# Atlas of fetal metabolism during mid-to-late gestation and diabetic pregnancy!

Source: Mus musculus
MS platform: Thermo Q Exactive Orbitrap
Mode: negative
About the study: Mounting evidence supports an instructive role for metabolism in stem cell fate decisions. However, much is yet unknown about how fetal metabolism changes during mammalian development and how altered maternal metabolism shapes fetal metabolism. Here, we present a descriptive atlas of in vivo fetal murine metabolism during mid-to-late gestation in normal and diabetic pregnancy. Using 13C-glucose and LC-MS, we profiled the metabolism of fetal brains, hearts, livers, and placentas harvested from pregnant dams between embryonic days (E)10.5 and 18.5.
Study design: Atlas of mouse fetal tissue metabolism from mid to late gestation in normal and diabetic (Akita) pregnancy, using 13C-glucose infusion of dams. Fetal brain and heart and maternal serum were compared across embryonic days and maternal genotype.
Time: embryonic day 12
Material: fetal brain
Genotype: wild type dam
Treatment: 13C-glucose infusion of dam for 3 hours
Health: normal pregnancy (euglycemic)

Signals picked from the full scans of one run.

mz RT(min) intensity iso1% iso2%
112.039 3.29 2.1e4 - -
451.172 3.29 2.1e4 - -
344.145 3.29 2.0e4 - -
470.007 3.29 1.9e4 - -
86.023 3.29 1.8e4 - -
168.057 3.29 1.8e4 - -
111.015 3.29 1.7e4 - -
382.128 3.29 1.7e4 - -
297.916 3.29 1.5e4 - -
244.099 3.29 1.3e4 - -
112.016 3.29 1.3e4 - -
90.017 3.34 1.7e5 - -
392.068 3.34 1.6e5 14 -
240.084 3.34 1.6e5 10 -
182.935 3.34 1.2e5 - -
182.955 3.34 1.0e5 - -
182.988 3.34 9.9e4 - -
212.001 3.34 7.0e4 - -
218.187 3.34 5.5e4 - -
218.067 3.34 5.3e4 - -
194.905 3.34 4.6e4 - -
262.066 3.34 4.0e4 - -
184.932 3.34 4.0e4 - -
215.066 3.34 3.7e4 - -
151.011 3.34 2.6e4 - -
200.002 3.34 2.1e4 - -
411.089 3.34 1.9e4 - -
257.077 3.34 1.8e4 - -
322.107 3.34 1.6e4 - -
194.939 3.34 1.5e4 - -
218.117 3.34 1.5e4 - -
239.016 3.34 1.4e4 - -
182.956 3.40 1.0e5 - -
144.029 3.40 7.0e4 - -
298.913 3.40 5.1e4 - -
321.080 3.40 2.5e4 - -
107.049 3.40 2.0e4 - -
399.057 3.40 1.9e4 - -
94.991 3.40 1.5e4 - -
218.145 3.40 1.4e4 - -
94.976 3.40 1.3e4 - -
392.031 3.40 1.3e4 - -
73.028 3.45 1.6e5 - -
180.040 3.45 5.2e4 - -
124.999 3.45 4.0e4 - -
218.113 3.45 3.7e4 - -
236.022 3.45 3.7e4 - -
266.089 3.45 3.5e4 - -
220.935 3.45 3.5e4 - -
218.111 3.45 2.8e4 - -
277.931 3.45 1.4e4 - -
221.029 3.45 1.3e4 - -
236.173 3.45 1.3e4 - -
88.039 3.51 6.8e4 - -
280.902 3.51 1.5e4 - -
164.001 3.56 1.5e5 - -
256.093 3.56 4.0e4 - -
394.091 3.56 3.3e4 - -
133.060 3.56 2.8e4 - -
176.001 3.56 2.4e4 - -
178.993 3.56 1.5e4 - -
328.106 3.56 1.4e4 - -
416.099 3.56 1.4e4 - -
71.012 3.61 1.1e5 - -
408.114 3.61 9.5e4 20 -
110.974 3.61 8.3e4 - -
210.985 3.61 5.9e4 - -
218.190 3.61 3.8e4 - -
236.055 3.61 3.0e4 - -
300.986 3.61 2.9e4 - -
166.111 3.61 2.6e4 - -
95.004 3.61 2.3e4 - -
422.073 3.61 1.5e4 - -
385.128 3.66 2.2e5 18 14
129.018 3.66 1.7e5 - -
193.081 3.66 5.0e4 - -
166.009 3.66 4.7e4 - -
400.090 3.66 4.7e4 - -
165.959 3.66 4.6e4 - -
370.954 3.66 4.0e4 - -
166.046 3.66 2.4e4 - -
166.007 3.66 1.8e4 - -
250.978 3.66 1.7e4 - -
489.101 3.66 1.6e4 - -
254.069 3.66 1.4e4 - -
164.983 3.66 1.4e4 - -
104.999 3.66 1.3e4 - -
190.071 3.72 2.1e5 15 -
142.049 3.72 1.5e5 - -
187.999 3.72 8.3e4 - -
100.003 3.72 6.4e4 - -
72.992 3.72 4.6e4 - -
377.105 3.72 4.3e4 - -
103.066 3.72 3.2e4 - -
184.952 3.72 3.2e4 - -
170.019 3.72 3.1e4 - -
301.071 3.72 2.8e4 - -
202.071 3.72 2.7e4 - -
175.060 3.72 2.3e4 - -
275.934 3.72 1.6e4 - -
124.006 3.72 1.5e4 - -
161.081 3.72 1.4e4 - -
104.042 3.77 1.1e5 - -
79.955 3.77 9.7e4 - -
198.953 3.77 9.0e4 - -
166.040 3.77 6.2e4 - -
167.016 3.77 3.6e4 - -
147.065 3.77 3.2e4 - -
386.039 3.77 3.0e4 - -
103.050 3.77 2.8e4 - -
208.118 3.77 2.6e4 - -
137.026 3.77 2.5e4 - -
257.924 3.77 2.1e4 - -
179.010 3.77 2.0e4 - -
166.026 3.77 1.8e4 - -
227.991 3.77 1.7e4 - -
355.024 3.77 1.5e4 - -
339.982 3.82 1.5e5 - -
182.991 3.82 1.1e5 - -
276.931 3.82 6.0e4 - -
166.024 3.82 4.4e4 - -
105.045 3.82 3.8e4 - -
184.989 3.82 3.5e4 - -
362.968 3.82 2.7e4 - -
417.959 3.82 2.5e4 - -
298.105 3.82 1.9e4 - -
179.058 3.82 1.9e4 - -
94.982 3.82 1.5e4 - -
183.030 3.88 1.2e5 - -
182.899 3.88 9.7e4 - -
165.991 3.88 4.1e4 - -
182.929 3.88 3.8e4 - -
341.988 3.88 2.1e4 - -
379.171 3.88 2.1e4 - -
182.938 3.93 1.1e5 - -
89.044 3.93 8.5e4 - -
235.071 3.93 6.4e4 - -
106.942 3.93 5.5e4 - -
165.993 3.93 5.3e4 - -
103.919 3.93 4.6e4 - -
166.042 3.93 4.5e4 - -
199.038 3.93 3.4e4 - -
206.012 3.93 3.2e4 - -
194.048 3.93 3.0e4 - -
184.934 3.93 2.9e4 - -
208.060 3.93 2.7e4 - -
269.102 3.93 2.6e4 - -
163.039 3.93 2.6e4 - -
164.954 3.93 2.0e4 - -
341.978 3.93 1.9e4 - -
355.014 3.93 1.9e4 - -
174.055 3.93 1.7e4 - -
89.010 3.98 1.6e5 - -
92.044 3.98 1.2e5 - -
147.044 3.98 7.6e4 - -
150.022 3.98 6.7e4 - -
234.097 3.98 3.6e4 - -
92.019 3.98 3.6e4 - -
215.128 3.98 2.9e4 - -
74.023 3.98 2.8e4 - -
183.041 3.98 2.7e4 - -
351.132 3.98 2.7e4 - -
251.078 3.98 2.5e4 - -
94.969 3.98 2.3e4 - -
372.970 3.98 2.1e4 - -
89.028 4.04 2.4e5 10 23
221.011 4.04 2.0e5 - -
224.022 4.04 1.2e5 - -
338.036 4.04 9.8e4 - -
433.072 4.04 6.4e4 - -
201.056 4.04 6.3e4 - -
92.039 4.04 6.1e4 - -
164.057 4.04 5.8e4 - -
133.030 4.04 4.1e4 - -
279.067 4.04 3.8e4 - -
273.985 4.04 3.8e4 - -
411.108 4.04 3.4e4 - -
164.092 4.04 3.4e4 - -
258.078 4.04 3.4e4 - -
211.007 4.04 3.1e4 - -
216.087 4.04 2.8e4 - -
233.102 4.04 2.8e4 - -
181.026 4.04 2.6e4 - -
187.013 4.04 2.6e4 - -
220.146 4.04 2.5e4 - -
110.023 4.04 2.3e4 - -
224.082 4.04 2.2e4 - -
93.016 4.04 1.9e4 - -
271.039 4.04 1.8e4 - -
340.033 4.04 1.7e4 - -
193.061 4.09 1.8e5 - -
90.049 4.09 1.7e5 - -
408.140 4.09 1.3e5 27 -
115.002 4.09 1.2e5 - -
188.051 4.09 1.1e5 - -
258.920 4.09 7.9e4 - -
115.019 4.09 7.6e4 - -
404.130 4.09 7.5e4 26 -
287.989 4.09 6.3e4 - -
296.099 4.09 5.6e4 - -
222.015 4.09 5.4e4 - -
217.051 4.09 4.9e4 - -
192.065 4.09 4.8e4 - -
425.119 4.09 3.5e4 - -
328.044 4.09 3.4e4 - -
210.079 4.09 3.0e4 - -
197.957 4.09 2.7e4 - -
164.034 4.09 2.6e4 - -
180.012 4.09 2.5e4 - -
248.053 4.09 2.4e4 - -
375.158 4.09 2.4e4 - -
330.130 4.09 2.3e4 - -
259.920 4.09 1.9e4 - -
77.013 4.09 1.6e4 - -
238.013 4.09 1.5e4 - -
89.036 4.14 2.1e5 - -
270.975 4.14 1.4e5 - -
148.060 4.14 1.1e5 - -
350.108 4.14 6.6e4 - -
291.995 4.14 5.8e4 - -
184.893 4.14 4.6e4 - -
341.079 4.14 4.4e4 - -
366.962 4.14 4.4e4 - -
165.996 4.14 4.0e4 - -
269.978 4.14 3.7e4 - -
172.060 4.14 3.6e4 - -
94.989 4.14 3.1e4 - -
334.026 4.14 3.0e4 - -
454.148 4.14 2.9e4 - -
361.149 4.14 2.0e4 - -
119.044 4.14 2.0e4 - -
245.077 4.20 2.4e5 12 -
360.070 4.20 1.6e5 18 -
182.897 4.20 1.5e5 - -
92.057 4.20 1.5e5 - -
217.034 4.20 7.2e4 - -
154.946 4.20 4.9e4 - -
265.043 4.20 4.6e4 - -
359.124 4.20 4.1e4 - -
192.997 4.20 3.6e4 - -
413.167 4.20 2.8e4 - -
167.052 4.20 2.8e4 - -
246.961 4.20 2.7e4 - -
435.088 4.20 2.6e4 - -
462.171 4.20 2.2e4 - -
158.125 4.20 2.0e4 - -
134.972 4.20 1.9e4 - -
226.953 4.20 1.6e4 - -
223.038 4.25 9.2e4 - -
174.039 4.25 5.3e4 - -
145.013 4.25 5.3e4 - -
233.083 4.25 5.1e4 - -
239.039 4.25 5.0e4 - -
149.054 4.25 4.6e4 - -
279.038 4.25 4.3e4 - -
173.956 4.25 3.3e4 - -
110.034 4.25 3.0e4 - -
182.998 4.25 2.6e4 - -
162.022 4.25 2.5e4 - -
89.035 4.31 2.3e5 - -
89.029 4.31 1.6e5 - -
183.027 4.31 1.3e5 - -
181.016 4.31 1.0e5 - -
226.082 4.31 9.7e4 - -
157.012 4.31 9.5e4 - -
174.076 4.31 4.1e4 - -
197.005 4.31 4.0e4 - -
95.003 4.31 3.6e4 - -
166.109 4.31 3.5e4 - -
223.018 4.31 2.8e4 - -
324.074 4.31 2.6e4 - -
481.192 4.31 2.3e4 - -
379.100 4.31 1.7e4 - -
317.016 4.31 1.6e4 - -
130.040 4.36 7.8e4 - -
346.118 4.36 4.5e4 - -
374.156 4.36 3.7e4 - -
304.051 4.36 3.7e4 - -
166.060 4.36 3.1e4 - -
176.045 4.36 3.0e4 - -
142.086 4.36 2.8e4 - -
339.049 4.36 2.7e4 - -
130.067 4.36 2.7e4 - -
219.076 4.36 2.5e4 - -
159.028 4.36 1.6e4 - -
89.031 4.42 2.3e5 - -
325.966 4.42 2.2e5 - -
298.023 4.42 1.7e5 - -
130.125 4.42 1.0e5 - -
173.983 4.42 7.8e4 - -
398.088 4.42 6.8e4 - -
153.000 4.42 6.0e4 - -
342.013 4.42 5.8e4 - -
363.089 4.42 5.4e4 - -
403.944 4.42 3.3e4 - -
401.086 4.42 2.9e4 - -
370.091 4.42 2.9e4 - -
184.071 4.42 2.8e4 - -
131.083 4.42 2.8e4 - -
106.979 4.42 2.6e4 - -
152.998 4.42 2.4e4 - -
129.999 4.42 1.8e4 - -
122.071 4.42 1.8e4 - -
151.039 4.42 1.7e4 - -
218.066 4.42 1.6e4 - -
207.076 4.47 2.4e5 9 -
119.034 4.47 2.3e5 - -
151.951 4.47 1.1e5 - -
152.008 4.47 9.4e4 - -
302.000 4.47 7.5e4 - -
372.104 4.47 5.8e4 - -
399.079 4.47 4.6e4 - -
324.165 4.47 3.6e4 - -
144.044 4.47 2.7e4 - -
197.021 4.47 2.2e4 - -
185.154 4.47 1.9e4 - -
130.046 4.53 1.0e5 - -
270.101 4.53 8.1e4 - -
220.092 4.53 7.3e4 - -
308.073 4.53 6.7e4 - -
130.081 4.53 4.6e4 - -
411.126 4.53 4.2e4 - -
152.052 4.53 3.8e4 - -
131.044 4.53 3.6e4 - -
150.016 4.53 3.5e4 - -
309.067 4.53 3.0e4 - -
264.073 4.53 2.5e4 - -
400.082 4.53 2.2e4 - -
151.988 4.53 2.0e4 - -
205.090 4.53 1.9e4 - -
166.065 4.53 1.8e4 - -
260.128 4.53 1.5e4 - -
235.953 4.58 2.1e5 - -
236.979 4.58 9.7e4 - -
151.953 4.58 6.0e4 - -
273.076 4.58 5.7e4 - -
280.078 4.58 5.1e4 - -
300.119 4.58 4.2e4 - -
196.072 4.58 3.6e4 - -
444.198 4.58 3.2e4 - -
256.066 4.58 2.7e4 - -
182.946 4.58 2.7e4 - -
128.073 4.58 2.6e4 - -
281.098 4.58 2.4e4 - -
286.090 4.58 2.1e4 - -
130.076 4.58 2.0e4 - -
339.122 4.58 2.0e4 - -
245.102 4.58 1.4e4 - -
264.108 4.63 1.9e5 17 23
176.055 4.63 1.5e5 16 -
130.126 4.63 5.4e4 - -
213.012 4.63 3.4e4 - -
142.995 4.63 2.6e4 - -
130.013 4.63 2.4e4 - -
328.974 4.63 2.3e4 - -
165.998 4.63 2.1e4 - -
256.093 4.63 2.0e4 - -
123.987 4.63 1.8e4 - -
158.117 4.68 1.8e5 15 24
130.041 4.68 1.7e5 - -
136.006 4.68 7.0e4 - -
348.090 4.68 7.0e4 - -
184.967 4.68 6.1e4 - -
236.004 4.68 6.0e4 - -
201.112 4.68 4.2e4 - -
204.114 4.68 3.8e4 - -
250.067 4.68 3.8e4 - -
220.118 4.68 3.7e4 - -
322.113 4.68 2.3e4 - -
151.983 4.68 2.3e4 - -
94.991 4.68 2.2e4 - -
256.058 4.68 2.0e4 - -
200.002 4.68 1.8e4 - -
112.022 4.74 2.0e5 - -
152.009 4.74 9.3e4 - -
158.019 4.74 7.6e4 - -
113.025 4.74 7.5e4 - -
130.101 4.74 6.1e4 - -
184.097 4.74 5.3e4 - -
179.065 4.74 3.7e4 - -
131.008 4.74 3.6e4 - -
127.995 4.74 3.1e4 - -
418.182 4.74 2.4e4 - -
198.053 4.74 1.9e4 - -
211.108 4.74 1.5e4 - -
390.133 4.79 1.1e5 - -
253.049 4.79 8.7e4 - -
145.997 4.79 7.7e4 - -
248.077 4.79 7.1e4 - -
342.122 4.79 6.8e4 - -
130.069 4.79 6.0e4 - -
209.040 4.79 4.8e4 - -
147.994 4.79 4.4e4 - -
231.022 4.79 3.2e4 - -
103.919 4.79 2.6e4 - -
127.050 4.79 2.6e4 - -
233.020 4.79 2.5e4 - -
144.047 4.79 2.4e4 - -
289.067 4.79 2.4e4 - -
112.014 4.79 2.3e4 - -
